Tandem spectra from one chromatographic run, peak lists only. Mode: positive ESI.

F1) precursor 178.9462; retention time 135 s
99.052 : 7%, 100.071 : 6%, 101.003 : 100%, 101.073 : 7%, 102.999 : 9%, 132.002 : 5%, 134.953 : 6%, 136.967 : 9%, 158.071 : 7%, 161.134 : 8%, 162.975 : 22%, 175.037 : 7%, 176.980 : 6%

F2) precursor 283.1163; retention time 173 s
119.087 : 14%, 127.057 : 13%, 133.062 : 12%, 141.030 : 11%, 161.059 : 17%, 191.104 : 13%, 221.083 : 17%, 223.126 : 16%, 229.074 : 11%, 249.044 : 11%, 265.102 : 15%, 281.099 : 37%, 281.135 : 36%, 283.114 : 100%

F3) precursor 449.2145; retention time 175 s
99.046 : 9%, 165.022 : 9%, 215.026 : 9%, 223.096 : 13%, 231.097 : 9%, 265.104 : 18%, 278.052 : 9%, 305.136 : 9%, 334.155 : 10%, 361.129 : 9%, 401.117 : 10%, 447.120 : 9%, 447.203 : 33%, 449.213 : 100%

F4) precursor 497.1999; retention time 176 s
121.063 : 15%, 182.055 : 14%, 239.089 : 14%, 241.103 : 12%, 323.144 : 13%, 339.106 : 11%, 365.127 : 14%, 422.151 : 13%, 433.125 : 14%, 450.183 : 11%, 461.187 : 12%, 481.204 : 12%, 495.184 : 25%, 497.196 : 100%

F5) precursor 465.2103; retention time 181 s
167.067 : 4%, 231.100 : 5%, 232.105 : 6%, 291.119 : 6%, 321.132 : 6%, 333.130 : 7%, 377.157 : 6%, 407.176 : 5%, 412.284 : 8%, 419.165 : 5%, 445.177 : 5%, 447.194 : 12%, 463.191 : 37%, 465.207 : 100%

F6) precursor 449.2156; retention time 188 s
193.079 : 5%, 239.082 : 5%, 261.113 : 5%, 289.137 : 6%, 315.125 : 5%, 317.127 : 7%, 318.139 : 5%, 347.141 : 5%, 403.171 : 12%, 430.186 : 5%, 431.203 : 8%, 433.221 : 5%, 447.198 : 44%, 449.214 : 100%

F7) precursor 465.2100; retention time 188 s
199.147 : 24%, 209.137 : 18%, 227.141 : 24%, 291.117 : 18%, 319.239 : 19%, 333.126 : 26%, 337.130 : 18%, 412.282 : 100%, 413.284 : 25%, 419.161 : 24%, 430.289 : 66%, 431.295 : 19%, 463.194 : 42%, 465.208 : 96%

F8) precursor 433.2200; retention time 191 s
209.134 : 3%, 219.102 : 4%, 233.112 : 4%, 261.110 : 3%, 299.123 : 4%, 301.143 : 3%, 357.167 : 5%, 385.160 : 4%, 387.175 : 10%, 412.270 : 4%, 415.211 : 5%, 430.290 : 3%, 431.204 : 44%, 433.219 : 100%

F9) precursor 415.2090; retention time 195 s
137.061 : 8%, 145.102 : 5%, 179.102 : 7%, 185.138 : 6%, 195.129 : 5%, 240.081 : 7%, 294.147 : 5%, 305.131 : 5%, 318.175 : 5%, 333.154 : 5%, 371.138 : 5%, 397.154 : 5%, 413.196 : 13%, 415.207 : 100%

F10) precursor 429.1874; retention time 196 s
109.067 : 43%, 165.094 : 41%, 171.063 : 38%, 181.100 : 39%, 209.117 : 38%, 216.023 : 43%, 217.086 : 34%, 233.113 : 71%, 344.158 : 37%, 357.176 : 34%, 385.157 : 48%, 387.174 : 41%, 413.987 : 34%, 429.190 : 100%

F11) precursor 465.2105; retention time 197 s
167.068 : 12%, 219.101 : 10%, 239.086 : 10%, 251.084 : 10%, 261.109 : 13%, 291.091 : 10%, 331.115 : 10%, 333.131 : 21%, 335.145 : 12%, 363.138 : 10%, 412.281 : 16%, 445.180 : 11%, 463.194 : 38%, 465.211 : 100%

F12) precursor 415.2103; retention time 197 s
137.097 : 10%, 173.065 : 13%, 173.104 : 10%, 186.138 : 11%, 247.108 : 11%, 248.144 : 11%, 257.105 : 11%, 322.121 : 10%, 345.189 : 10%, 351.116 : 10%, 377.193 : 10%, 412.931 : 11%, 413.193 : 14%, 415.211 : 100%

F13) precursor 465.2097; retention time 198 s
150.072 : 12%, 167.067 : 15%, 179.069 : 12%, 193.089 : 11%, 291.119 : 19%, 333.126 : 19%, 335.146 : 14%, 391.195 : 12%, 401.159 : 11%, 403.168 : 12%, 421.188 : 17%, 448.199 : 12%, 463.193 : 38%, 465.207 : 100%

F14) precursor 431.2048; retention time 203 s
236.101 : 5%, 247.129 : 5%, 261.111 : 5%, 299.126 : 15%, 317.135 : 6%, 357.169 : 6%, 358.171 : 5%, 385.160 : 25%, 386.159 : 5%, 387.171 : 9%, 413.187 : 8%, 415.209 : 7%, 429.188 : 19%, 431.204 : 100%

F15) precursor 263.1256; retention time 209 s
116.029 : 7%, 129.067 : 7%, 135.047 : 7%, 159.079 : 8%, 165.051 : 7%, 173.096 : 8%, 177.088 : 11%, 191.026 : 8%, 203.104 : 9%, 219.103 : 8%, 221.115 : 7%, 261.111 : 17%, 261.132 : 8%, 263.125 : 100%

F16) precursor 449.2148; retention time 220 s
219.098 : 19%, 222.079 : 15%, 247.089 : 21%, 263.118 : 16%, 317.137 : 60%, 333.129 : 17%, 363.141 : 19%, 386.167 : 18%, 403.170 : 55%, 415.210 : 19%, 431.197 : 23%, 447.196 : 41%, 447.274 : 16%, 449.211 : 100%

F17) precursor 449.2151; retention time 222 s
204.115 : 19%, 219.096 : 18%, 247.093 : 19%, 259.135 : 29%, 261.105 : 21%, 279.122 : 18%, 291.122 : 21%, 317.137 : 51%, 357.165 : 29%, 363.141 : 34%, 403.171 : 89%, 415.205 : 24%, 447.199 : 57%, 449.211 : 100%

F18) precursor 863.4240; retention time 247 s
179.062 : 9%, 219.102 : 12%, 305.140 : 9%, 314.193 : 9%, 331.150 : 10%, 415.202 : 11%, 416.204 : 8%, 437.193 : 100%, 438.196 : 25%, 442.417 : 9%, 443.180 : 9%, 449.213 : 18%, 450.229 : 9%, 453.165 : 18%

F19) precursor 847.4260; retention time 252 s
151.944 : 6%, 164.111 : 6%, 368.232 : 6%, 385.156 : 7%, 387.173 : 7%, 399.218 : 5%, 419.245 : 5%, 431.201 : 18%, 433.217 : 13%, 437.193 : 100%, 438.196 : 38%, 449.218 : 9%, 453.162 : 14%, 454.173 : 5%

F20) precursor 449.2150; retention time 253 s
179.066 : 36%, 193.083 : 27%, 219.100 : 63%, 277.105 : 31%, 291.120 : 25%, 317.133 : 47%, 331.148 : 34%, 345.167 : 27%, 397.195 : 29%, 403.173 : 81%, 404.174 : 43%, 415.209 : 100%, 416.210 : 46%, 449.214 : 43%

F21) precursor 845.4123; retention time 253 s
147.045 : 7%, 285.009 : 7%, 397.202 : 14%, 418.229 : 7%, 431.197 : 18%, 433.219 : 16%, 434.227 : 10%, 435.228 : 13%, 437.193 : 100%, 438.198 : 22%, 439.200 : 9%, 449.212 : 14%, 453.170 : 10%, 532.745 : 7%

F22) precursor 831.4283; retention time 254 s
187.109 : 6%, 249.107 : 7%, 277.101 : 5%, 345.007 : 5%, 413.197 : 9%, 415.210 : 10%, 417.227 : 14%, 418.228 : 5%, 419.244 : 13%, 434.241 : 6%, 437.193 : 100%, 438.195 : 21%, 439.197 : 7%, 696.752 : 6%

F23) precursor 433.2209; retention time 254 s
119.085 : 24%, 231.099 : 24%, 261.115 : 22%, 275.124 : 21%, 301.135 : 27%, 327.153 : 29%, 347.152 : 25%, 385.163 : 57%, 386.165 : 29%, 397.200 : 26%, 399.218 : 26%, 415.208 : 30%, 431.197 : 87%, 433.219 : 100%

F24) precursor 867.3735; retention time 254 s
437.192 : 27%, 438.196 : 16%, 449.209 : 7%, 450.222 : 5%, 453.166 : 100%, 454.171 : 26%, 455.167 : 8%, 456.171 : 5%

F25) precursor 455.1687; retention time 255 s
119.050 : 8%, 165.087 : 8%, 169.986 : 7%, 191.063 : 8%, 223.119 : 7%, 268.065 : 8%, 269.079 : 11%, 282.943 : 8%, 363.660 : 7%, 364.116 : 7%, 373.291 : 9%, 452.250 : 7%, 453.168 : 100%, 455.165 : 20%

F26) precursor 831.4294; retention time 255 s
166.959 : 6%, 215.097 : 6%, 216.111 : 6%, 415.211 : 11%, 416.216 : 11%, 417.223 : 12%, 418.219 : 8%, 419.240 : 8%, 431.228 : 8%, 437.191 : 100%, 438.198 : 32%, 439.194 : 15%, 453.161 : 9%, 626.795 : 6%

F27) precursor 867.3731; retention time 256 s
196.243 : 4%, 265.114 : 4%, 303.218 : 4%, 437.194 : 22%, 438.195 : 10%, 439.211 : 6%, 449.214 : 7%, 450.200 : 5%, 450.245 : 4%, 453.168 : 100%, 454.171 : 32%, 455.168 : 10%

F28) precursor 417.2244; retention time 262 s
119.090 : 9%, 207.100 : 9%, 218.128 : 13%, 219.101 : 10%, 245.105 : 10%, 258.154 : 10%, 285.147 : 10%, 289.142 : 9%, 355.225 : 14%, 359.181 : 9%, 371.181 : 12%, 399.220 : 15%, 415.206 : 40%, 417.226 : 100%

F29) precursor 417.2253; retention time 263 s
119.085 : 11%, 178.095 : 13%, 219.098 : 12%, 245.111 : 16%, 283.129 : 12%, 285.150 : 14%, 331.152 : 16%, 333.165 : 12%, 339.188 : 13%, 355.222 : 18%, 371.182 : 10%, 399.215 : 13%, 415.208 : 48%, 417.223 : 100%

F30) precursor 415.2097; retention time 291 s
133.066 : 13%, 198.940 : 10%, 205.081 : 13%, 206.099 : 10%, 219.098 : 10%, 285.161 : 13%, 291.125 : 10%, 300.883 : 12%, 313.171 : 12%, 331.151 : 12%, 369.166 : 16%, 399.214 : 12%, 413.193 : 67%, 415.208 : 100%

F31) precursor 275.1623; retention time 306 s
107.084 : 8%, 137.057 : 7%, 145.111 : 8%, 147.042 : 7%, 147.120 : 7%, 165.164 : 8%, 214.915 : 13%, 231.175 : 8%, 233.074 : 7%, 234.956 : 8%, 235.129 : 10%, 255.945 : 8%, 273.146 : 50%, 275.160 : 100%

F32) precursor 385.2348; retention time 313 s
119.085 : 5%, 134.045 : 8%, 139.005 : 6%, 220.100 : 5%, 224.095 : 6%, 241.066 : 7%, 311.150 : 10%, 317.874 : 6%, 343.130 : 8%, 360.831 : 6%, 364.226 : 7%, 369.204 : 6%, 383.223 : 12%, 385.236 : 100%

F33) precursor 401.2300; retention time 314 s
179.071 : 16%, 180.077 : 11%, 217.117 : 10%, 219.099 : 75%, 229.118 : 42%, 245.110 : 19%, 273.148 : 12%, 313.176 : 12%, 314.183 : 16%, 343.190 : 11%, 374.901 : 12%, 383.221 : 21%, 399.212 : 52%, 401.230 : 100%

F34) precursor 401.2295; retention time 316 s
179.070 : 9%, 180.076 : 11%, 218.129 : 9%, 219.098 : 50%, 220.102 : 11%, 229.120 : 24%, 273.147 : 17%, 314.184 : 26%, 315.186 : 16%, 355.186 : 10%, 357.162 : 7%, 383.228 : 7%, 399.216 : 23%, 401.229 : 100%

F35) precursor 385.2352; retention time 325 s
172.089 : 4%, 181.119 : 6%, 182.130 : 5%, 183.028 : 5%, 208.079 : 4%, 233.007 : 4%, 257.958 : 4%, 309.081 : 4%, 315.164 : 5%, 339.161 : 6%, 347.225 : 4%, 383.217 : 46%, 383.321 : 4%, 385.233 : 100%

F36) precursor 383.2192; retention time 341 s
107.968 : 3%, 134.869 : 3%, 163.151 : 3%, 174.106 : 3%, 178.097 : 3%, 203.088 : 3%, 208.094 : 3%, 213.143 : 3%, 219.096 : 3%, 230.133 : 3%, 289.056 : 3%, 335.259 : 3%, 381.303 : 3%, 383.219 : 100%

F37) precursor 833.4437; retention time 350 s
117.067 : 6%, 139.008 : 6%, 180.985 : 5%, 244.108 : 5%, 330.118 : 5%, 393.166 : 14%, 417.227 : 6%, 418.228 : 6%, 435.205 : 8%, 437.243 : 8%, 439.205 : 100%, 439.862 : 5%, 440.209 : 40%, 833.448 : 6%

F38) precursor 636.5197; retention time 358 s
145.099 : 9%, 155.085 : 10%, 162.930 : 10%, 205.104 : 11%, 219.138 : 11%, 233.117 : 8%, 242.283 : 100%, 243.286 : 15%, 251.097 : 10%, 256.092 : 9%, 261.159 : 9%, 281.144 : 11%, 397.197 : 9%, 524.162 : 15%

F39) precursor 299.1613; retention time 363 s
107.049 : 15%, 129.070 : 14%, 151.008 : 10%, 157.097 : 12%, 193.095 : 12%, 195.116 : 19%, 199.108 : 13%, 209.129 : 16%, 219.117 : 20%, 233.116 : 13%, 237.129 : 13%, 255.137 : 18%, 297.180 : 16%, 299.160 : 100%

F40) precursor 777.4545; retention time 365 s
285.144 : 27%, 353.173 : 58%, 354.173 : 25%, 355.173 : 19%, 383.217 : 70%, 385.234 : 59%, 386.241 : 20%, 387.251 : 19%, 399.213 : 100%, 400.216 : 29%, 401.226 : 17%, 417.223 : 62%, 418.223 : 20%, 777.446 : 22%

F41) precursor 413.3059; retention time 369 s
179.068 : 49%, 217.119 : 24%, 218.124 : 26%, 219.098 : 40%, 233.114 : 53%, 245.114 : 21%, 273.114 : 28%, 285.142 : 30%, 291.122 : 100%, 299.161 : 37%, 327.230 : 22%, 331.147 : 29%, 371.181 : 51%, 383.219 : 64%

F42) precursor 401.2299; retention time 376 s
180.070 : 20%, 219.098 : 45%, 226.135 : 18%, 229.122 : 38%, 259.130 : 16%, 273.145 : 16%, 274.152 : 41%, 314.184 : 24%, 315.156 : 44%, 353.169 : 28%, 355.187 : 54%, 385.234 : 19%, 399.211 : 42%, 401.230 : 100%

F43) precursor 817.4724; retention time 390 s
179.067 : 12%, 273.146 : 17%, 285.143 : 10%, 287.158 : 11%, 303.156 : 9%, 313.136 : 11%, 331.150 : 45%, 332.158 : 17%, 385.230 : 16%, 417.216 : 12%, 419.240 : 100%, 420.242 : 38%, 815.516 : 11%, 817.476 : 12%

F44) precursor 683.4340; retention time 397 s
58.078 : 9%, 151.113 : 8%, 165.128 : 7%, 178.097 : 7%, 189.091 : 13%, 203.082 : 7%, 218.049 : 9%, 288.126 : 9%, 299.186 : 8%, 385.235 : 8%, 403.254 : 7%, 404.269 : 7%, 487.252 : 9%, 683.435 : 100%

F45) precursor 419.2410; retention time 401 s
179.067 : 55%, 219.098 : 20%, 221.113 : 89%, 233.114 : 100%, 247.130 : 21%, 259.130 : 37%, 275.159 : 44%, 287.162 : 34%, 291.120 : 76%, 331.151 : 39%, 371.182 : 16%, 385.235 : 49%, 386.237 : 20%, 419.239 : 22%

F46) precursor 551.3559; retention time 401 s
143.085 : 8%, 153.082 : 6%, 155.065 : 8%, 156.071 : 12%, 165.128 : 11%, 169.953 : 8%, 180.073 : 7%, 200.109 : 8%, 257.154 : 8%, 271.155 : 12%, 281.214 : 7%, 328.203 : 8%, 509.206 : 8%, 551.355 : 100%

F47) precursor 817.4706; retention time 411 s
165.087 : 10%, 219.098 : 41%, 236.101 : 10%, 261.146 : 10%, 353.212 : 12%, 417.226 : 14%, 419.182 : 13%, 419.241 : 100%, 420.181 : 13%, 420.242 : 49%, 421.258 : 19%, 445.257 : 10%, 715.306 : 12%, 817.460 : 14%

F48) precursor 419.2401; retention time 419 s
177.088 : 22%, 179.067 : 100%, 193.083 : 55%, 221.117 : 28%, 227.068 : 27%, 247.131 : 52%, 261.146 : 91%, 315.158 : 25%, 333.168 : 76%, 385.233 : 47%, 386.236 : 29%, 387.249 : 88%, 388.256 : 24%, 419.236 : 43%

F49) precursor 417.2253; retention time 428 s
158.069 : 14%, 179.072 : 13%, 207.099 : 13%, 217.120 : 33%, 218.128 : 28%, 219.100 : 16%, 247.131 : 19%, 258.157 : 24%, 259.129 : 13%, 287.159 : 100%, 288.165 : 13%, 343.188 : 20%, 387.242 : 19%, 417.226 : 27%

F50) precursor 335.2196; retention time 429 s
206.127 : 9%, 207.100 : 10%, 233.116 : 15%, 234.157 : 100%, 235.128 : 16%, 235.159 : 18%, 247.165 : 14%, 249.148 : 14%, 251.159 : 11%, 275.160 : 27%, 317.206 : 11%, 317.235 : 9%, 333.189 : 9%, 335.221 : 30%

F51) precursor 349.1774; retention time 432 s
171.128 : 6%, 259.214 : 5%, 270.316 : 12%, 291.128 : 5%, 303.176 : 5%, 303.228 : 5%, 305.217 : 5%, 318.218 : 11%, 319.039 : 5%, 329.205 : 5%, 331.262 : 5%, 346.251 : 5%, 347.259 : 8%, 349.179 : 100%

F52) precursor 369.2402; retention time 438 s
137.058 : 2%, 149.138 : 1%, 169.023 : 1%, 179.112 : 1%, 204.111 : 4%, 205.082 : 2%, 213.124 : 2%, 245.113 : 5%, 277.182 : 10%, 291.005 : 2%, 323.223 : 3%, 354.395 : 1%, 367.224 : 2%, 369.241 : 100%

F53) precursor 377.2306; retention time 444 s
93.066 : 7%, 145.113 : 8%, 157.079 : 8%, 159.076 : 8%, 165.051 : 16%, 185.115 : 8%, 232.148 : 8%, 239.129 : 8%, 292.898 : 8%, 310.149 : 9%, 362.253 : 11%, 375.247 : 16%, 375.287 : 15%, 377.227 : 100%

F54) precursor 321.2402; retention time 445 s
117.069 : 29%, 131.086 : 28%, 143.068 : 23%, 143.085 : 20%, 145.103 : 16%, 159.079 : 15%, 173.092 : 17%, 213.158 : 22%, 219.143 : 18%, 273.187 : 29%, 277.179 : 17%, 301.217 : 22%, 319.226 : 50%, 321.238 : 100%

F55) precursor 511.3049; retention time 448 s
156.101 : 6%, 193.019 : 5%, 220.067 : 6%, 235.960 : 5%, 246.067 : 5%, 327.157 : 11%, 329.847 : 6%, 380.952 : 7%, 409.248 : 5%, 413.032 : 5%, 479.270 : 14%, 480.282 : 8%, 502.451 : 5%, 511.302 : 100%

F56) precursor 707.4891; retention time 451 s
145.099 : 7%, 211.061 : 7%, 285.012 : 8%, 345.201 : 100%, 346.203 : 21%, 347.223 : 13%, 351.138 : 8%, 359.232 : 8%, 361.161 : 7%, 363.175 : 10%, 369.240 : 13%, 371.836 : 7%, 385.232 : 16%, 707.491 : 38%

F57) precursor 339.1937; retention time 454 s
123.082 : 8%, 124.004 : 8%, 129.055 : 8%, 173.130 : 8%, 181.100 : 9%, 183.088 : 10%, 231.145 : 8%, 251.142 : 8%, 263.154 : 8%, 269.144 : 8%, 273.190 : 11%, 275.163 : 8%, 293.218 : 9%, 339.192 : 100%

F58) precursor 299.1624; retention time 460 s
133.070 : 5%, 139.113 : 5%, 143.084 : 6%, 147.086 : 6%, 185.095 : 10%, 211.112 : 7%, 229.120 : 15%, 230.127 : 8%, 251.197 : 6%, 253.189 : 6%, 263.184 : 7%, 281.190 : 18%, 282.195 : 8%, 299.162 : 100%

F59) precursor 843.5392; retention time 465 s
219.099 : 28%, 259.128 : 26%, 313.100 : 6%, 350.150 : 7%, 351.152 : 11%, 367.152 : 5%, 367.222 : 4%, 368.159 : 10%, 369.163 : 4%, 385.234 : 100%, 386.238 : 35%, 407.218 : 11%, 481.290 : 23%, 482.295 : 11%

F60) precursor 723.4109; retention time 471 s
179.066 : 52%, 211.148 : 11%, 219.099 : 22%, 277.157 : 10%, 329.196 : 10%, 339.189 : 21%, 361.234 : 54%, 362.237 : 21%, 367.217 : 22%, 385.233 : 100%, 386.239 : 35%, 424.239 : 10%, 721.479 : 26%, 723.418 : 13%

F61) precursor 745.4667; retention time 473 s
131.086 : 5%, 179.069 : 8%, 219.096 : 9%, 258.160 : 6%, 259.129 : 15%, 299.161 : 6%, 339.196 : 5%, 367.219 : 5%, 383.215 : 4%, 384.232 : 6%, 385.233 : 100%, 386.239 : 27%

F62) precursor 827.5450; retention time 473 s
217.118 : 10%, 218.127 : 10%, 299.155 : 8%, 351.150 : 11%, 352.158 : 13%, 354.172 : 10%, 385.234 : 100%, 386.233 : 32%, 387.235 : 10%, 408.226 : 19%, 409.230 : 13%, 465.297 : 46%, 466.299 : 14%, 467.306 : 8%

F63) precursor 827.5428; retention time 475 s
219.098 : 10%, 259.124 : 9%, 297.108 : 15%, 299.162 : 14%, 351.157 : 11%, 352.162 : 12%, 353.170 : 14%, 355.182 : 9%, 368.226 : 9%, 385.234 : 100%, 386.239 : 29%, 408.227 : 13%, 465.296 : 49%, 466.300 : 19%

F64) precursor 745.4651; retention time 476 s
177.088 : 9%, 179.068 : 16%, 217.122 : 15%, 219.098 : 21%, 220.105 : 8%, 258.162 : 8%, 259.133 : 25%, 299.161 : 29%, 339.190 : 7%, 367.223 : 9%, 383.216 : 10%, 383.256 : 14%, 385.235 : 100%, 386.237 : 25%

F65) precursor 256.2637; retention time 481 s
123.117 : 1%, 127.151 : 1%, 145.099 : 1%, 169.984 : 1%, 178.086 : 1%, 181.087 : 1%, 181.969 : 1%, 187.177 : 1%, 190.170 : 1%, 201.102 : 1%, 225.004 : 1%, 233.059 : 1%, 237.156 : 1%, 256.263 : 100%

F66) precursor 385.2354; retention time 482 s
178.094 : 23%, 179.067 : 49%, 213.124 : 18%, 218.128 : 24%, 219.099 : 58%, 221.115 : 56%, 258.158 : 26%, 259.129 : 38%, 299.160 : 40%, 339.192 : 21%, 341.208 : 46%, 368.226 : 16%, 383.257 : 17%, 385.234 : 100%

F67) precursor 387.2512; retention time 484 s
179.067 : 26%, 217.120 : 40%, 219.098 : 33%, 221.113 : 75%, 258.158 : 88%, 259.129 : 24%, 259.162 : 23%, 261.144 : 40%, 299.161 : 58%, 301.177 : 27%, 341.209 : 24%, 369.238 : 26%, 385.235 : 33%, 387.250 : 100%

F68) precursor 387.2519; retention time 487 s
217.118 : 36%, 218.124 : 17%, 257.150 : 8%, 258.158 : 67%, 259.160 : 14%, 275.160 : 13%, 287.163 : 9%, 299.161 : 100%, 300.163 : 22%, 301.176 : 16%, 369.239 : 19%, 370.246 : 10%, 385.233 : 15%, 387.250 : 83%

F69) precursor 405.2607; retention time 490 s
109.102 : 9%, 121.104 : 8%, 126.128 : 8%, 155.110 : 7%, 221.123 : 9%, 241.190 : 7%, 259.211 : 11%, 277.215 : 20%, 295.210 : 8%, 301.207 : 8%, 305.246 : 9%, 326.674 : 7%, 364.283 : 11%, 405.261 : 100%

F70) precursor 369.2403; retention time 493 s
123.086 : 4%, 163.113 : 4%, 176.155 : 4%, 181.148 : 4%, 199.150 : 5%, 213.131 : 4%, 260.172 : 4%, 297.690 : 5%, 340.156 : 4%, 349.160 : 4%, 350.288 : 4%, 366.238 : 4%, 367.223 : 35%, 369.239 : 100%

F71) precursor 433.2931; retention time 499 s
153.072 : 10%, 226.952 : 13%, 234.157 : 9%, 269.079 : 10%, 275.160 : 11%, 331.146 : 12%, 347.212 : 16%, 363.246 : 10%, 389.122 : 10%, 391.268 : 9%, 413.266 : 9%, 415.286 : 39%, 416.299 : 10%, 433.291 : 100%

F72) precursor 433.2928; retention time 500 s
105.073 : 9%, 183.042 : 8%, 193.121 : 7%, 226.950 : 16%, 272.075 : 9%, 346.254 : 7%, 356.255 : 7%, 357.176 : 9%, 360.970 : 7%, 388.867 : 7%, 415.278 : 15%, 416.287 : 10%, 431.278 : 10%, 433.291 : 100%

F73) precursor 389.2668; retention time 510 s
219.101 : 14%, 219.136 : 13%, 220.144 : 15%, 259.168 : 10%, 260.175 : 76%, 261.177 : 16%, 263.162 : 11%, 289.177 : 10%, 301.177 : 100%, 302.181 : 12%, 371.254 : 27%, 372.261 : 14%, 387.250 : 23%, 389.267 : 74%

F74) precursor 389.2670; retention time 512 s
135.077 : 10%, 219.102 : 8%, 219.136 : 11%, 220.143 : 14%, 259.131 : 11%, 259.164 : 9%, 260.174 : 100%, 261.181 : 11%, 277.181 : 8%, 299.161 : 8%, 301.178 : 46%, 302.178 : 8%, 387.254 : 11%, 389.270 : 59%

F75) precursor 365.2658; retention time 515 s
149.091 : 10%, 161.132 : 11%, 179.118 : 11%, 222.160 : 26%, 234.157 : 14%, 235.128 : 10%, 251.157 : 10%, 263.161 : 22%, 303.233 : 11%, 331.261 : 23%, 347.255 : 24%, 350.279 : 11%, 363.247 : 13%, 365.266 : 100%

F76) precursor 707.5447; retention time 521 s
158.963 : 5%, 223.136 : 5%, 226.954 : 5%, 235.131 : 21%, 236.135 : 7%, 263.159 : 4%, 363.250 : 4%, 365.266 : 100%, 366.264 : 26%, 366.889 : 4%, 367.272 : 5%, 705.469 : 5%

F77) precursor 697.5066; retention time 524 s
223.139 : 9%, 235.130 : 47%, 236.134 : 25%, 288.924 : 9%, 305.126 : 11%, 355.226 : 89%, 356.226 : 33%, 358.166 : 9%, 360.240 : 10%, 365.262 : 100%, 366.263 : 22%, 367.221 : 9%, 367.274 : 9%, 644.326 : 11%

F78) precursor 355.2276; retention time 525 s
111.063 : 4%, 140.141 : 5%, 156.086 : 5%, 192.152 : 6%, 220.928 : 10%, 268.286 : 6%, 273.182 : 4%, 288.924 : 8%, 299.196 : 4%, 308.948 : 4%, 314.298 : 7%, 331.298 : 8%, 353.267 : 12%, 355.226 : 100%

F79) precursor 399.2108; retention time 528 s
173.141 : 7%, 196.117 : 9%, 201.164 : 7%, 220.176 : 7%, 226.952 : 7%, 230.163 : 7%, 241.128 : 7%, 286.301 : 8%, 301.780 : 7%, 351.116 : 9%, 353.866 : 7%, 355.185 : 7%, 397.259 : 10%, 399.211 : 100%

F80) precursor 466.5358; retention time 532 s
140.146 : 8%, 153.089 : 6%, 173.870 : 7%, 242.278 : 10%, 243.942 : 8%, 311.276 : 7%, 334.268 : 6%, 365.262 : 10%, 366.276 : 7%, 425.190 : 6%, 445.264 : 6%, 463.288 : 7%, 463.768 : 7%, 466.535 : 100%

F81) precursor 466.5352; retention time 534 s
147.113 : 5%, 243.289 : 10%, 246.017 : 5%, 249.145 : 5%, 264.939 : 6%, 307.229 : 5%, 352.329 : 5%, 353.271 : 7%, 366.264 : 5%, 409.258 : 5%, 413.278 : 6%, 423.292 : 5%, 427.252 : 5%, 466.533 : 100%

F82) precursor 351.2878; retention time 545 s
155.113 : 7%, 181.100 : 7%, 231.171 : 9%, 255.261 : 7%, 270.293 : 7%, 295.282 : 7%, 302.254 : 11%, 303.263 : 42%, 313.287 : 7%, 331.301 : 10%, 344.298 : 8%, 349.183 : 16%, 349.277 : 8%, 351.285 : 100%

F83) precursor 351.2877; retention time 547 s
130.165 : 5%, 151.093 : 7%, 189.122 : 9%, 259.202 : 9%, 293.298 : 8%, 302.256 : 12%, 303.266 : 31%, 304.266 : 15%, 305.244 : 8%, 331.300 : 11%, 333.281 : 9%, 341.280 : 5%, 349.186 : 7%, 351.286 : 100%

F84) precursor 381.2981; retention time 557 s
97.098 : 3%, 109.099 : 5%, 197.052 : 3%, 208.142 : 3%, 215.176 : 4%, 295.204 : 4%, 296.874 : 3%, 298.140 : 3%, 318.836 : 3%, 358.306 : 3%, 371.153 : 3%, 378.780 : 3%, 379.253 : 3%, 381.298 : 100%

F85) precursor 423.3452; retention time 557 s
145.061 : 10%, 226.947 : 9%, 288.910 : 5%, 289.936 : 9%, 315.211 : 7%, 353.256 : 7%, 371.801 : 8%, 381.812 : 9%, 385.171 : 7%, 403.737 : 12%, 423.345 : 100%

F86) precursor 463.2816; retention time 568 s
120.993 : 39%, 242.279 : 36%, 337.247 : 39%, 359.070 : 32%, 369.968 : 44%, 460.102 : 59%, 463.278 : 100%

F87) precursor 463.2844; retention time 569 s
127.147 : 33%, 208.990 : 35%, 244.249 : 40%, 249.164 : 35%, 262.927 : 40%, 286.721 : 32%, 362.241 : 49%, 381.313 : 49%, 391.205 : 35%, 407.681 : 32%, 432.236 : 36%, 461.281 : 33%, 461.323 : 57%, 463.283 : 100%

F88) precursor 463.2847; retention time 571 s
133.973 : 55%, 153.089 : 51%, 182.076 : 55%, 205.078 : 39%, 214.259 : 43%, 242.281 : 100%, 327.166 : 42%, 329.832 : 52%, 365.259 : 52%, 384.272 : 42%, 432.290 : 51%, 458.741 : 45%, 460.174 : 40%, 461.315 : 49%

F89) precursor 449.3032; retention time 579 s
155.180 : 9%, 226.952 : 16%, 242.924 : 10%, 283.177 : 9%, 337.178 : 33%, 377.217 : 10%, 381.300 : 21%, 382.299 : 13%, 389.303 : 12%, 392.231 : 69%, 393.240 : 89%, 394.245 : 29%, 394.295 : 9%, 449.301 : 100%

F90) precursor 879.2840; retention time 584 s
172.114 : 21%, 471.105 : 100%, 472.110 : 40%, 473.102 : 69%, 474.104 : 16%, 475.101 : 7%

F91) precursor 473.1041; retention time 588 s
116.051 : 9%, 128.143 : 4%, 172.114 : 15%, 200.948 : 5%, 268.027 : 6%, 308.720 : 5%, 362.839 : 4%, 471.102 : 100%, 471.326 : 10%, 471.362 : 7%, 473.101 : 72%

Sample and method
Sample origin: Cyanobacteria
Instrument: maXis
Preparation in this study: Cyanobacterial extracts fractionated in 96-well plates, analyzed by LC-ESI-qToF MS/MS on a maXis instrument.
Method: LC-ESI-qToF MS/MS, maXis
Title: Cyanobacteria
